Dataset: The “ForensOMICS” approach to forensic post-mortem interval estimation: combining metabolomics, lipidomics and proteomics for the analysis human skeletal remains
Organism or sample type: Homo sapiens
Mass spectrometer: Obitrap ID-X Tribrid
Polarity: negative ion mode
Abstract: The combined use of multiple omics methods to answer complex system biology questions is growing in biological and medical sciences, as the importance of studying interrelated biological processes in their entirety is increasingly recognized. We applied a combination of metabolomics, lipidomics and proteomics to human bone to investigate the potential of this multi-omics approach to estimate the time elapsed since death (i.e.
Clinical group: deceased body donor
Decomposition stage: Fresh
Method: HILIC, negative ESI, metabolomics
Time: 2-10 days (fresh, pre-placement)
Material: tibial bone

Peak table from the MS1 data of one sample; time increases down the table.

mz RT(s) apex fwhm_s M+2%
584.487 409 3.6e4 6 -
1021.526 409 1.3e5 6 16
801.542 409 1.0e5 6 -
812.547 409 9.5e4 5 -
1089.513 409 6.2e4 6 -
943.510 409 5.2e4 7 53
1011.497 409 3.8e4 6 55
1027.480 409 2.9e4 5 -
689.554 410 1.2e5 6 -
879.535 410 1.1e5 6 19
807.536 410 1.1e5 6 46
947.522 410 9.9e4 6 20
875.523 410 7.6e4 6 38
891.509 410 4.5e4 5 -
834.554 410 3.9e4 5 -
1157.501 410 3.7e4 9 -
1151.483 410 3.7e4 8 -
1079.484 410 2.9e4 6 -
766.570 410 7.3e4 7 -
731.544 410 5.8e4 6 -
1083.496 410 5.2e4 7 -
645.382 410 2.9e4 14 -
869.530 411 4.0e4 6 -
1016.512 411 3.8e4 6 -
577.445 411 3.3e4 5 -
863.559 411 3.3e4 8 -
491.399 411 2.8e4 5 -
534.486 412 7.1e4 4 -
593.469 412 3.7e4 6 -
624.518 412 4.8e4 5 -
646.469 412 3.2e4 6 -
692.475 413 5.7e4 6 -
614.412 413 5.0e4 5 91
674.500 413 4.9e4 5 -
759.574 413 4.7e4 7 -
1105.957 413 4.6e4 4 60
563.429 415 7.8e4 6 -
707.432 415 4.5e4 2 -
446.261 415 3.0e4 24 -
656.435 415 3.4e4 5 -
